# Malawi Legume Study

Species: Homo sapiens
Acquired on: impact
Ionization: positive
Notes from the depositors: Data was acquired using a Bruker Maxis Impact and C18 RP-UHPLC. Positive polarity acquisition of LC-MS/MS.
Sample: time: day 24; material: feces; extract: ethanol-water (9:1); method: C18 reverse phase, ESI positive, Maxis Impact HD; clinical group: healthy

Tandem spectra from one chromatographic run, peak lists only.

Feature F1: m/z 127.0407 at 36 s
- 83.0863=8%
- 84.9424=6%
- 84.9608=34%
- 100.0774=6%
- 102.9693=11%
- 108.0232=7%
- 109.0276=8%
- 110.9761=7%
- 119.0736=4%
- 120.9794=7%
- 127.0384=100%

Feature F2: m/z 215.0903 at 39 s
- 100.0758=6%
- 105.0341=8%
- 116.0723=37%
- 135.0001=7%
- 135.0977=7%
- 139.0566=8%
- 141.0493=8%
- 151.1487=8%
- 160.0808=9%
- 167.0190=7%
- 170.0983=6%
- 177.0041=8%
- 197.0411=7%
- 197.1197=5%
- 199.0222=10%
- 207.1162=6%
- 215.0900=100%

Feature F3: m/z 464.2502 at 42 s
- 116.0711=3%
- 127.0867=15%
- 140.0660=4%
- 155.0812=33%
- 187.0664=3%
- 204.0826=2%
- 207.0132=2%
- 213.1226=20%
- 252.1341=24%
- 253.1404=4%
- 270.1471=3%
- 280.0650=3%
- 282.9653=3%
- 283.1157=2%
- 310.1771=58%
- 311.1349=3%
- 311.1811=22%
- 319.0680=2%
- 319.9975=2%
- 320.1985=2%
- 349.1915=8%
- 350.2018=2%
- 350.9512=3%
- 382.7971=3%
- 399.6803=3%
- 444.6997=2%
- 447.2085=2%
- 464.2515=100%

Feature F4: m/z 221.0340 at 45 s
- 84.9608=7%
- 87.0457=6%
- 95.0778=6%
- 117.0714=6%
- 118.9686=5%
- 121.0745=5%
- 122.0586=13%
- 122.0953=17%
- 124.0367=5%
- 130.0638=9%
- 131.0548=10%
- 134.0077=8%
- 138.0544=4%
- 145.0633=5%
- 157.0899=5%
- 158.0983=12%
- 167.1763=5%
- 168.0293=5%
- 176.1087=100%
- 177.1087=5%
- 188.1268=6%
- 192.0589=6%
- 193.0115=5%
- 201.0469=5%
- 211.1467=5%
- 214.9954=5%
- 217.0462=6%
- 221.0377=6%

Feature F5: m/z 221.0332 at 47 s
- 120.9836=9%
- 121.0706=7%
- 122.1008=13%
- 137.0293=10%
- 137.0686=7%
- 143.0729=7%
- 156.9763=12%
- 158.0967=28%
- 159.0619=11%
- 160.0631=10%
- 174.0232=5%
- 174.1090=6%
- 176.1086=100%
- 178.1109=6%
- 179.0721=7%
- 186.0067=7%
- 189.0818=6%
- 190.0061=7%
- 191.0239=10%
- 193.0192=9%
- 196.9728=6%
- 197.1178=9%
- 201.0067=9%
- 205.1507=6%
- 207.0421=11%
- 208.1063=9%
- 211.0445=12%
- 221.0352=39%

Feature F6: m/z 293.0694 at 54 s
- 85.0270=4%
- 115.0231=11%
- 119.0497=5%
- 121.0643=9%
- 123.0418=5%
- 124.0308=5%
- 129.0211=10%
- 137.9998=5%
- 138.0272=28%
- 165.0555=4%
- 166.0608=5%
- 175.0103=5%
- 189.0507=21%
- 191.0540=4%
- 192.0494=4%
- 193.0161=7%
- 193.0410=10%
- 195.0271=4%
- 198.0643=5%
- 202.0408=100%
- 211.0426=20%
- 225.0650=5%
- 239.0000=4%
- 243.0453=10%
- 244.0555=4%
- 257.0331=5%
- 269.0488=4%
- 276.1317=4%

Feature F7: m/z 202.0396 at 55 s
- 106.0199=8%
- 115.0253=19%
- 116.0304=17%
- 121.0335=7%
- 121.0662=84%
- 122.0572=7%
- 123.0436=18%
- 127.0354=8%
- 129.0202=44%
- 138.0272=100%
- 138.1573=9%
- 145.0000=9%
- 146.0636=10%
- 147.0466=18%
- 155.9815=8%
- 156.1384=7%
- 159.9931=7%
- 165.0563=7%
- 171.0418=8%
- 179.0400=14%
- 180.0420=18%
- 181.0470=7%
- 188.0688=10%
- 189.0518=22%
- 192.0431=8%
- 193.0172=11%
- 193.0309=11%
- 202.0414=46%

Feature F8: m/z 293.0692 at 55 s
- 115.0249=5%
- 120.0089=3%
- 121.0638=19%
- 123.0436=4%
- 124.0309=4%
- 129.0204=11%
- 131.0149=4%
- 137.0596=5%
- 138.0261=17%
- 147.0514=3%
- 157.0780=3%
- 166.0494=5%
- 175.0071=8%
- 179.0394=6%
- 180.0464=6%
- 187.8671=3%
- 189.0564=10%
- 192.9895=5%
- 193.0223=18%
- 202.0408=100%
- 204.0336=5%
- 211.0312=16%
- 229.0413=4%
- 233.0687=4%
- 234.0394=3%
- 239.0187=4%
- 257.0366=9%
- 276.1302=9%

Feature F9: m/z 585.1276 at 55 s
- 175.0068=8%
- 185.0874=4%
- 193.0185=25%
- 194.0241=7%
- 199.2206=5%
- 211.0271=25%
- 212.0309=4%
- 216.0182=9%
- 222.0199=4%
- 225.0307=5%
- 239.0235=18%
- 240.1013=4%
- 241.0258=7%
- 248.0258=14%
- 257.0341=33%
- 312.0448=19%
- 313.0558=4%
- 321.0506=14%
- 357.0682=19%
- 385.0650=14%
- 386.0653=11%
- 401.0718=4%
- 403.0721=100%
- 404.0803=19%
- 404.2201=4%
- 406.0865=5%
- 421.0780=19%
- 422.0846=6%

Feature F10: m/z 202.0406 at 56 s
- 95.0551=9%
- 103.0556=18%
- 106.0186=17%
- 115.0245=57%
- 119.0477=20%
- 120.0185=9%
- 120.0553=15%
- 121.0660=78%
- 122.0751=10%
- 123.0461=18%
- 124.0296=33%
- 125.0372=21%
- 129.0186=28%
- 137.0234=8%
- 137.0600=15%
- 138.0045=11%
- 138.0266=100%
- 146.0634=9%
- 147.0387=10%
- 165.0595=15%
- 166.0463=11%
- 175.0106=13%
- 180.0469=25%
- 184.9948=10%
- 188.0695=11%
- 189.0502=30%
- 193.0220=45%
- 202.0425=47%

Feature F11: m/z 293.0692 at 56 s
- 95.0378=3%
- 115.0248=9%
- 120.0564=4%
- 121.0644=29%
- 123.0450=8%
- 124.0287=6%
- 129.0242=12%
- 138.0263=27%
- 165.0549=5%
- 166.0449=5%
- 175.0067=5%
- 180.0450=7%
- 189.0504=9%
- 193.0166=16%
- 194.0210=4%
- 195.0296=3%
- 198.0581=4%
- 201.0433=3%
- 202.0396=100%
- 204.0380=5%
- 211.0287=17%
- 212.0338=4%
- 225.0272=5%
- 229.0330=5%
- 239.0358=3%
- 243.0510=13%
- 257.0335=11%
- 269.0441=3%

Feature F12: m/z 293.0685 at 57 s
- 115.0216=5%
- 119.0505=11%
- 120.0207=5%
- 121.0667=9%
- 122.0673=6%
- 124.0267=6%
- 129.0161=8%
- 138.0266=19%
- 147.0454=12%
- 165.0579=11%
- 175.0136=6%
- 180.0426=24%
- 189.0443=6%
- 193.0293=21%
- 194.0397=5%
- 202.0393=100%
- 203.0464=13%
- 211.0293=19%
- 211.0472=17%
- 213.0426=8%
- 220.0507=5%
- 221.0120=6%
- 223.0640=6%
- 225.0420=5%
- 225.2449=5%
- 240.0343=7%
- 248.1302=6%
- 257.0415=16%

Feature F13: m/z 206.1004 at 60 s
- 115.0517=3%
- 117.0564=3%
- 118.0641=11%
- 130.0667=3%
- 132.0817=5%
- 142.0641=2%
- 143.0736=6%
- 144.0816=10%
- 146.0612=43%
- 159.0924=6%
- 170.0601=4%
- 188.0714=100%
- 189.0735=12%

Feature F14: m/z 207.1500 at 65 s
- 91.0549=20%
- 98.0595=4%
- 98.9843=5%
- 100.0762=6%
- 105.0340=8%
- 118.0620=8%
- 124.0904=4%
- 130.1442=6%
- 132.0778=5%
- 134.0879=5%
- 136.9931=5%
- 146.0606=6%
- 147.0622=22%
- 148.0606=4%
- 149.0225=5%
- 150.0690=7%
- 161.0741=5%
- 162.0078=4%
- 167.9959=4%
- 188.0648=3%
- 189.0762=49%
- 190.0721=4%
- 190.1245=82%
- 191.1278=11%
- 194.1692=5%
- 203.9577=5%
- 204.0427=5%
- 207.1522=100%

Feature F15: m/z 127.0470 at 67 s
- 81.0315=11%
- 84.0453=27%
- 84.9595=100%
- 102.9657=15%
- 116.0059=16%

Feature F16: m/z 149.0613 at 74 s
- 88.0140=6%
- 88.9498=7%
- 97.0101=6%
- 105.0179=10%
- 105.0341=30%
- 112.0748=8%
- 115.9988=7%
- 118.0087=9%
- 122.0219=8%
- 123.0258=14%
- 130.0143=9%
- 132.0036=8%
- 138.0292=14%
- 149.0612=100%

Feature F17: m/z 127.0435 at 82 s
- 84.9593=36%
- 85.9645=5%
- 86.9673=6%
- 102.9686=9%
- 109.0117=5%
- 109.0268=5%
- 110.0605=5%
- 125.0136=4%
- 127.0400=100%

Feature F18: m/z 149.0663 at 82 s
- 105.0343=100%
- 130.0865=21%
- 130.9605=13%
- 131.0721=15%
- 132.0033=14%

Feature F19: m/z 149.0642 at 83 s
- 95.0475=5%
- 105.0322=5%
- 107.0536=6%
- 127.0126=7%
- 130.0891=6%
- 132.0028=10%
- 132.1010=4%
- 136.0405=5%
- 146.0227=7%
- 149.0623=100%

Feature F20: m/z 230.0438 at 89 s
- 97.9929=13%
- 122.0687=8%
- 123.0448=10%
- 124.0822=6%
- 126.0977=11%
- 149.0698=5%
- 155.1085=10%
- 176.0197=5%
- 182.9808=6%
- 204.0139=7%
- 206.0288=7%
- 206.0658=9%
- 214.1526=7%
- 227.0118=6%
- 230.0433=100%

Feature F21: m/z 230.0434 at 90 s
- 147.1155=6%
- 162.0253=8%
- 165.9632=8%
- 167.0247=6%
- 172.0084=6%
- 172.0268=10%
- 186.1118=7%
- 187.0724=7%
- 190.2407=7%
- 196.1808=7%
- 201.0020=8%
- 206.0597=8%
- 209.0437=11%
- 217.0752=5%
- 218.0226=12%
- 220.0503=9%
- 230.0409=100%

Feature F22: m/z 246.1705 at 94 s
- 85.0296=7%
- 86.0965=14%
- 103.0512=9%
- 118.0889=20%
- 121.0636=5%
- 145.0754=7%
- 146.0994=9%
- 162.0582=5%
- 163.0623=7%
- 177.0107=6%
- 177.1013=6%
- 178.9977=5%
- 184.0343=8%
- 187.1016=11%
- 190.9521=7%
- 193.9486=8%
- 201.1116=7%
- 206.0341=8%
- 210.0519=5%
- 211.1592=11%
- 221.0128=7%
- 222.0022=6%
- 228.0563=9%
- 229.1978=7%
- 246.1730=100%

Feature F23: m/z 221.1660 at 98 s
- 84.9575=6%
- 86.0943=16%
- 97.0615=5%
- 102.9701=4%
- 118.0673=7%
- 122.0595=5%
- 132.0703=6%
- 152.0106=7%
- 152.9555=6%
- 154.9458=5%
- 177.1041=5%
- 179.0545=11%
- 190.9555=5%
- 197.0250=6%
- 198.9571=4%
- 204.9511=6%
- 211.0267=5%
- 219.0398=8%
- 221.1672=100%

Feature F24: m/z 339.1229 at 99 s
- 98.9753=3%
- 99.0485=3%
- 109.0729=4%
- 126.0533=5%
- 130.0656=14%
- 131.0686=6%
- 174.0151=3%
- 177.0064=3%
- 193.0982=3%
- 212.9991=3%
- 228.9671=5%
- 236.0266=3%
- 246.9579=3%
- 254.0400=4%
- 258.9824=3%
- 259.0305=4%
- 266.8768=3%
- 269.1351=4%
- 280.2409=4%
- 293.2131=3%
- 299.6830=3%
- 314.8580=4%
- 315.8957=2%
- 320.1074=3%
- 336.2198=2%
- 337.0063=4%
- 337.1060=100%

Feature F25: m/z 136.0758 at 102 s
- 85.5203=8%
- 95.0480=5%
- 105.0330=20%
- 124.5443=12%
- 133.5357=11%
- 134.5336=8%
- 136.0778=100%

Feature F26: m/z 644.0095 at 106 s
- 81.0314=8%
- 177.0437=10%
- 241.0047=7%
- 252.8615=6%
- 278.1663=9%
- 298.0945=7%
- 337.1012=13%
- 341.1044=8%
- 350.3477=9%
- 352.0852=10%
- 353.9913=7%
- 407.2455=9%
- 409.9604=10%
- 412.4504=8%
- 415.7624=7%
- 439.5121=7%
- 443.9045=11%
- 489.4060=8%
- 492.9152=7%
- 496.6607=10%
- 503.9267=8%
- 524.1119=8%
- 543.0646=10%
- 544.3815=10%
- 566.1105=7%
- 582.0063=7%
- 642.3272=8%
- 644.0071=100%

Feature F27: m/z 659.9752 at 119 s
- 127.0857=7%
- 128.0908=6%
- 130.0840=6%
- 149.1034=5%
- 155.0808=34%
- 195.1142=15%
- 204.0904=10%
- 213.1207=15%
- 252.1365=22%
- 265.1740=5%
- 293.0858=5%
- 310.1764=27%
- 311.1784=5%
- 322.1890=6%
- 349.1811=15%
- 350.2020=10%
- 383.8313=9%
- 394.0577=6%
- 407.0587=5%
- 407.2319=44%
- 446.2431=9%
- 476.8910=5%
- 504.2803=19%
- 505.2794=12%
- 506.2793=7%
- 538.9748=5%
- 658.2307=6%
- 658.3523=100%

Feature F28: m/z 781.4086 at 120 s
- 126.0584=7%
- 181.0947=8%
- 187.1104=63%
- 199.0796=8%
- 199.1105=13%
- 204.0883=10%
- 227.1310=8%
- 271.0707=8%
- 301.8731=12%
- 355.1997=49%
- 356.1985=11%
- 367.1861=26%
- 413.1761=8%
- 496.2315=7%
- 500.9181=8%
- 502.1332=8%
- 506.2750=8%
- 530.4231=8%
- 537.8791=10%
- 570.9174=9%
- 582.8221=9%
- 599.1452=9%
- 653.1160=8%
- 707.9334=7%
- 737.0584=11%
- 775.8793=7%
- 779.3422=8%
- 781.4073=100%

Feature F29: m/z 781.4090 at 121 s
- 141.1089=5%
- 144.0541=5%
- 158.9620=5%
- 169.0982=11%
- 172.1210=5%
- 187.1086=51%
- 199.1071=22%
- 201.1295=9%
- 204.0874=8%
- 208.0007=5%
- 217.0764=6%
- 355.1934=18%
- 367.1979=17%
- 428.2366=5%
- 456.2554=5%
- 464.7233=5%
- 490.8276=6%
- 554.3137=5%
- 571.1614=5%
- 580.4278=6%
- 581.3225=7%
- 583.9551=7%
- 588.0668=5%
- 595.3002=6%
- 603.9340=5%
- 776.3943=5%
- 778.4102=10%
- 781.4054=100%

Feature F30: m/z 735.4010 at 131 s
- 126.0555=13%
- 169.1004=21%
- 199.1085=7%
- 238.1206=9%
- 252.1121=8%
- 266.1249=14%
- 266.1516=52%
- 294.1877=12%
- 294.9115=7%
- 324.0764=10%
- 328.7804=8%
- 341.3759=7%
- 359.1110=7%
- 366.2236=13%
- 371.1923=100%
- 372.1847=9%
- 372.2164=12%
- 420.3328=7%
- 432.1570=10%
- 463.1584=8%
- 569.2097=8%
- 570.0258=9%
- 596.1678=8%
- 597.1532=9%
- 663.8273=12%
- 665.3933=10%
- 684.2330=8%
- 735.4034=85%

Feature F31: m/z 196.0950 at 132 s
- 119.0299=6%
- 137.0523=9%
- 151.0685=10%
- 164.9847=9%
- 169.0020=8%
- 172.0574=9%
- 172.0835=11%
- 172.9939=6%
- 173.1061=5%
- 174.0565=12%
- 174.9763=6%
- 181.9657=7%
- 193.0035=9%
- 196.0965=100%

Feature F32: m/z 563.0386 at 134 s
- 156.0121=4%
- 271.0354=5%
- 284.9740=2%
- 293.0150=100%
- 294.0167=11%
- 294.9672=2%
- 295.0121=14%
- 311.0265=8%
- 313.0233=3%
- 314.9985=3%
- 337.1158=2%
- 344.9964=5%
- 495.0204=3%

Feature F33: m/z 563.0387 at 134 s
- 127.0910=3%
- 186.0236=4%
- 195.0300=2%
- 196.0709=3%
- 203.0540=4%
- 228.8457=2%
- 259.0347=4%
- 269.0741=2%
- 271.0322=4%
- 293.0128=100%
- 294.0180=15%
- 295.0123=10%
- 296.0144=3%
- 311.0245=7%
- 337.0363=3%
- 363.0208=4%
- 367.1376=3%
- 373.9808=2%
- 388.0710=3%
- 407.2340=4%
- 412.0500=3%
- 419.1596=5%
- 439.1898=3%
- 451.5119=3%
- 464.1696=3%
- 507.2404=3%
- 555.1939=4%
- 560.1454=3%

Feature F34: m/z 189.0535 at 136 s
- 85.0635=11%
- 93.0684=9%
- 97.1027=8%
- 100.0183=8%
- 105.0600=9%
- 115.0634=8%
- 122.0406=9%
- 126.1084=14%
- 130.9746=6%
- 132.0265=9%
- 146.0648=8%
- 151.1251=13%
- 153.0732=7%
- 155.0435=14%
- 159.9687=7%
- 163.0603=11%
- 171.1194=7%
- 172.0354=8%
- 181.0239=11%
- 189.0543=100%

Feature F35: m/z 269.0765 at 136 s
- 92.0484=6%
- 103.0542=7%
- 105.0665=2%
- 107.0267=7%
- 108.0449=11%
- 116.0288=10%
- 121.0254=5%
- 121.0639=2%
- 122.0247=4%
- 130.0291=25%
- 139.0166=2%
- 139.0374=7%
- 150.0520=3%
- 156.0110=100%
- 163.0423=5%
- 164.0516=21%
- 166.0083=2%
- 173.0512=2%
- 176.9490=3%
- 177.0265=4%
- 186.0452=37%
- 192.8351=3%
- 195.0483=40%
- 197.0499=2%
- 204.0578=3%
- 211.0342=2%
- 241.0378=10%
- 242.0469=2%

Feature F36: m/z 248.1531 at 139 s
- 91.0527=14%
- 112.1103=7%
- 119.0497=9%
- 120.0622=7%
- 129.1407=9%
- 131.0533=7%
- 132.0524=5%
- 145.0122=6%
- 155.1206=29%
- 156.1245=6%
- 177.0209=19%
- 189.0537=7%
- 198.0514=6%
- 203.0581=5%
- 203.2287=8%
- 213.1417=7%
- 216.0761=6%
- 225.0932=100%
- 226.1006=14%
- 227.0442=6%
- 227.1447=11%
- 229.2008=18%
- 230.2060=9%
- 232.0610=11%
- 236.0970=6%
- 241.0395=7%
- 241.1494=5%
- 248.1556=55%

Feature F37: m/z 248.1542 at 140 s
- 75.0953=7%
- 98.0976=6%
- 107.0509=11%
- 119.0546=8%
- 120.0551=11%
- 124.0883=6%
- 129.1416=9%
- 147.0403=12%
- 155.1180=31%
- 158.0480=5%
- 163.0388=7%
- 181.0705=8%
- 190.1085=5%
- 191.1149=6%
- 195.0377=8%
- 197.1297=12%
- 203.2233=7%
- 210.0669=8%
- 211.0732=5%
- 212.1796=16%
- 219.0411=8%
- 225.0905=100%
- 226.0927=14%
- 227.1025=6%
- 227.1419=8%
- 229.2053=42%
- 240.1411=8%
- 248.1537=75%

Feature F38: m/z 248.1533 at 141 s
- 101.0727=5%
- 107.0493=3%
- 112.1138=15%
- 113.0730=3%
- 115.1048=3%
- 118.0877=4%
- 119.0511=3%
- 120.0593=3%
- 131.0509=3%
- 147.0473=5%
- 155.0969=4%
- 155.1180=17%
- 156.1204=4%
- 172.1508=3%
- 182.0782=3%
- 197.0990=4%
- 202.1059=4%
- 208.0838=4%
- 211.0755=3%
- 212.1771=8%
- 225.0922=79%
- 226.0961=19%
- 227.1491=3%
- 229.1729=4%
- 229.2036=66%
- 239.1099=5%
- 240.1438=9%
- 248.1547=100%

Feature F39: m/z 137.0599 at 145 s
- 94.0413=7%
- 96.0783=8%
- 108.9956=6%
- 118.9156=4%
- 122.0145=11%
- 122.0357=17%
- 124.0290=6%
- 137.0616=100%

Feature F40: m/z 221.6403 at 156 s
- 75.0099=10%
- 84.9605=5%
- 103.0541=4%
- 107.0489=100%
- 108.0560=14%
- 116.0762=7%
- 121.0283=7%
- 121.0662=30%
- 131.0497=5%
- 136.1106=4%
- 138.9683=7%
- 141.1116=6%
- 156.0676=5%
- 160.0785=7%
- 172.1160=4%
- 174.0934=6%
- 188.0772=13%
- 188.9834=5%
- 197.1515=6%
- 200.0688=4%
- 206.0835=17%
- 206.1183=63%
- 207.1230=11%
- 208.0739=7%
- 208.9643=8%
- 210.0467=6%
- 220.1003=8%
- 220.1397=14%

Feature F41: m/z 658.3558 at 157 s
- 126.0547=18%
- 155.0833=20%
- 167.1174=11%
- 195.1138=10%
- 213.1260=35%
- 252.1341=32%
- 253.1485=9%
- 265.1679=6%
- 310.1814=48%
- 349.1905=29%
- 350.1934=7%
- 361.9162=6%
- 365.1487=6%
- 407.2223=38%
- 419.9774=7%
- 422.2668=7%
- 431.3465=8%
- 446.2358=13%
- 496.0238=7%
- 504.2910=58%
- 520.9865=7%
- 526.3483=7%
- 539.6537=9%
- 556.6412=8%
- 568.7850=7%
- 641.3396=7%
- 655.7912=6%
- 658.3538=100%

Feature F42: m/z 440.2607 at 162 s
- 119.0540=10%
- 147.0444=64%
- 148.0510=28%
- 159.0675=11%
- 162.0490=10%
- 201.0517=9%
- 203.1259=10%
- 204.1027=21%
- 205.1034=15%
- 206.0836=9%
- 206.1181=32%
- 223.1206=11%
- 223.1501=14%
- 233.0799=21%
- 276.0843=12%
- 278.1964=12%
- 292.1781=17%
- 293.2059=13%
- 294.2182=30%
- 295.1992=10%
- 337.1150=9%
- 355.0883=9%
- 384.0942=10%
- 431.2142=12%
- 431.6967=14%
- 433.8986=12%
- 438.1890=10%
- 438.2414=100%

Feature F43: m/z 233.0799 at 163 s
- 109.0259=6%
- 131.0715=9%
- 133.1029=10%
- 144.0524=6%
- 144.0841=6%
- 147.0267=5%
- 161.0280=4%
- 175.0108=12%
- 182.0952=4%
- 188.9671=7%
- 205.9954=9%
- 206.0825=5%
- 210.1172=7%
- 210.9768=5%
- 216.1019=14%
- 233.0807=100%

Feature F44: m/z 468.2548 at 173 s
- 119.0491=7%
- 129.1360=4%
- 145.0296=29%
- 147.0446=25%
- 177.0546=66%
- 178.0647=13%
- 202.0595=4%
- 204.1031=13%
- 205.1496=4%
- 229.0255=4%
- 234.1129=30%
- 246.9236=4%
- 251.1735=4%
- 275.1696=7%
- 292.2025=11%
- 293.1659=5%
- 305.1892=3%
- 318.1895=5%
- 321.0775=4%
- 322.2133=30%
- 323.2156=6%
- 323.8379=4%
- 363.0673=4%
- 367.9031=4%
- 421.7992=5%
- 435.2531=4%
- 466.7009=4%
- 468.2509=100%

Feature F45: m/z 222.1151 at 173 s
- 98.9856=11%
- 120.0459=7%
- 120.0835=100%
- 120.9770=10%
- 121.0620=13%
- 121.0816=17%
- 131.0476=15%
- 135.1179=8%
- 156.9744=7%
- 158.9979=9%
- 166.0583=14%
- 166.0904=45%
- 176.1001=18%
- 183.0052=8%
- 186.0296=10%
- 204.1120=6%

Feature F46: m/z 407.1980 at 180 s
- 104.0491=52%
- 110.0587=52%
- 130.9958=95%
- 143.0877=64%
- 161.0244=52%
- 164.9887=55%
- 174.0226=62%
- 185.0705=71%
- 197.0829=60%
- 203.0851=74%
- 211.1381=55%
- 219.0131=60%
- 221.0434=55%
- 223.0932=50%
- 251.0469=55%
- 251.0695=50%
- 263.1350=71%
- 276.0414=76%
- 296.0181=69%
- 302.1672=81%
- 308.0543=52%
- 327.2236=52%
- 341.9213=81%
- 344.2976=48%
- 354.1528=52%
- 370.2336=100%
- 379.0745=81%
- 382.9127=57%

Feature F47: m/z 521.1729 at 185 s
- 135.0414=10%
- 136.0491=10%
- 138.0214=10%
- 145.0277=27%
- 163.0381=14%
- 164.0449=13%
- 177.0019=10%
- 177.0553=100%
- 255.1137=11%
- 301.1514=33%
- 305.2562=10%
- 337.1055=23%
- 338.1159=13%
- 345.1146=29%
- 371.0881=13%
- 373.1944=12%
- 379.6999=10%
- 386.4692=12%
- 391.1093=11%
- 407.0835=10%
- 436.7476=13%
- 471.3838=15%
- 487.2509=12%
- 502.2474=10%
- 503.1456=12%
- 504.1115=11%
- 506.2547=15%
- 519.4186=10%

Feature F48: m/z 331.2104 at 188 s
- 97.0591=6%
- 116.0637=4%
- 130.0645=5%
- 147.1190=5%
- 149.0356=5%
- 149.0619=22%
- 150.0599=4%
- 154.9529=5%
- 159.0042=5%
- 163.0369=7%
- 184.1129=5%
- 193.0368=4%
- 195.0840=5%
- 199.0933=6%
- 227.0861=5%
- 249.0571=4%
- 255.1017=5%
- 259.0895=5%
- 264.1647=4%
- 270.1198=4%
- 284.1312=6%
- 284.8781=4%
- 288.0787=5%
- 291.0073=6%
- 296.1795=5%
- 309.0349=5%
- 329.1926=20%
- 331.2137=100%

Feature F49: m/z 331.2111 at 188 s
- 86.0979=3%
- 95.0868=5%
- 99.1149=3%
- 100.8614=3%
- 109.0662=3%
- 112.1148=3%
- 114.9971=2%
- 115.0174=2%
- 117.0293=3%
- 149.0612=41%
- 150.0653=7%
- 159.1173=2%
- 186.9905=2%
- 190.0481=3%
- 202.0514=3%
- 233.1300=3%
- 238.1452=2%
- 251.0005=3%
- 273.8062=3%
- 280.9407=2%
- 306.0714=2%
- 307.9672=4%
- 325.1096=2%
- 326.0765=2%
- 327.8639=2%
- 329.1293=5%
- 329.1926=10%
- 331.2100=100%

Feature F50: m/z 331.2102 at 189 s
- 98.0602=2%
- 105.0325=2%
- 110.0186=2%
- 147.0468=2%
- 149.0305=2%
- 149.0611=18%
- 155.0419=2%
- 158.9300=2%
- 176.0391=3%
- 198.0939=1%
- 211.9925=2%
- 212.0850=2%
- 213.0589=2%
- 221.0947=2%
- 250.1691=1%
- 258.0638=2%
- 263.9715=2%
- 278.9777=2%
- 280.1621=2%
- 285.1321=3%
- 299.1457=3%
- 301.0550=2%
- 313.2135=2%
- 313.2502=2%
- 329.1031=2%
- 329.2014=14%
- 329.2961=2%
- 331.2103=100%

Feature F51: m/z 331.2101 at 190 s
- 105.0308=2%
- 125.0927=1%
- 149.0607=20%
- 150.0663=2%
- 171.1072=1%
- 179.0402=1%
- 183.1080=2%
- 199.1074=2%
- 224.1394=1%
- 230.1065=2%
- 242.1069=2%
- 249.1555=1%
- 255.1616=2%
- 256.7216=2%
- 263.1736=2%
- 266.0911=2%
- 272.0945=1%
- 285.2168=2%
- 290.1089=2%
- 301.1240=2%
- 304.1502=2%
- 313.0591=2%
- 313.2197=2%
- 327.2754=2%
- 329.1201=2%
- 329.1463=2%
- 329.1959=11%
- 331.2102=100%
